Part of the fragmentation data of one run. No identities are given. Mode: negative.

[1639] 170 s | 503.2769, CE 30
133.028 <445>
135.046 <543>
161.024 <10000>
179.035 <4248>
221.046 <1277>
251.056 <1686>
281.067 <2932>
341.091 <446>
383.099 <9365>

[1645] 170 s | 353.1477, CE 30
135.045 <3049>
191.057 <10000>

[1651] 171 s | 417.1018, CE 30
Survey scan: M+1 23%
152.010 <10000>
417.105 <6221>

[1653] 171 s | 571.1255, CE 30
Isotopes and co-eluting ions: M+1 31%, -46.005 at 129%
201.017 <5508>
251.057 <10000>
281.069 <2915>
383.102 <8066>
405.082 <4221>

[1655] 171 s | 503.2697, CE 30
133.029 <523>
135.045 <905>
161.024 <10000>
179.034 <3179>
221.046 <1588>
251.056 <1276>
281.067 <2458>
383.099 <9419>
383.219 <506>

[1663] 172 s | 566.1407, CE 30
383.099 <10000>

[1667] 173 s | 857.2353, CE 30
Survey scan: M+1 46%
191.056 <10000>
341.089 <6753>
353.088 <6396>
383.098 <6562>

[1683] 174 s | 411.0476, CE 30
135.045 <5737>
179.036 <5640>
191.057 <9561>
201.018 <7012>
203.035 <5884>
375.069 <10000>

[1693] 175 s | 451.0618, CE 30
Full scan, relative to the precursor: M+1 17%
191.056 <10000>

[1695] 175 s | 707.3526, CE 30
173.045 <713>
179.035 <472>
191.056 <10000>
353.088 <2983>

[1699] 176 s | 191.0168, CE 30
127.040 <10000>

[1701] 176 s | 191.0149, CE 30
111.007 <10000>
127.039 <9941>

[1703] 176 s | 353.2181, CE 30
135.045 <769>
173.045 <522>
191.056 <10000>

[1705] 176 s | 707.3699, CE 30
173.045 <1004>
179.035 <704>
191.056 <10000>
353.088 <2935>

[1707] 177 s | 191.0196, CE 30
109.029 <10000>

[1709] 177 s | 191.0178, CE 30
108.021 <10000>

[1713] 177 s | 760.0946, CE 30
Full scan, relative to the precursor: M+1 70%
407.005 <8706>
407.444 <1759>
408.016 <6079>
424.011 <1583>
425.018 <2815>
436.034 <1282>
552.062 <3003>
553.065 <5718>
598.067 <10000>
760.098 <6045>

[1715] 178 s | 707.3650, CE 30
173.046 <981>
179.035 <767>
191.056 <10000>
353.088 <3147>

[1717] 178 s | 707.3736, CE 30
173.045 <1115>
179.035 <779>
191.056 <10000>
353.088 <3403>

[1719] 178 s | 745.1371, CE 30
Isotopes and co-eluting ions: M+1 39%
391.045 <10000>

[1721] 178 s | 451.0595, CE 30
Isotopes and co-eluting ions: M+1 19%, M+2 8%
191.056 <10000>

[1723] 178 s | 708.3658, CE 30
173.045 <1274>
174.048 <402>
179.034 <891>
191.056 <10000>
192.059 <2803>
353.088 <2256>
354.092 <2153>

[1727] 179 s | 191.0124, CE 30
108.021 <10000>
109.029 <5957>
127.040 <7866>
173.046 <4607>

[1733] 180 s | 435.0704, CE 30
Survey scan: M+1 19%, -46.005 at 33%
191.056 <10000>

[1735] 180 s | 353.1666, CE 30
135.045 <1109>
173.045 <687>
191.056 <10000>

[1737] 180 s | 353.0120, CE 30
135.045 <1033>
173.045 <687>
191.056 <10000>

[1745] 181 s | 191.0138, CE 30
109.029 <10000>
111.045 <5869>
127.040 <7109>

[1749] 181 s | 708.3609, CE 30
173.045 <1263>
174.049 <461>
179.035 <892>
191.056 <10000>
192.060 <3042>
353.088 <2236>
354.092 <2450>

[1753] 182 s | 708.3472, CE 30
173.045 <1309>
179.035 <1115>
191.056 <10000>
192.059 <2920>
353.088 <2664>
354.092 <2629>

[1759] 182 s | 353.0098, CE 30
135.045 <1104>
173.045 <744>
191.056 <10000>

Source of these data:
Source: Ipomoea batatas
Acquired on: Shimadzu LCMS-9030
Sample: extract: 80% methanol; strain: Bellevue; material: leaves; method: reversed-phase C18, negative mode, Shimadzu LCMS-9030 qTOF; number: 3
Dataset: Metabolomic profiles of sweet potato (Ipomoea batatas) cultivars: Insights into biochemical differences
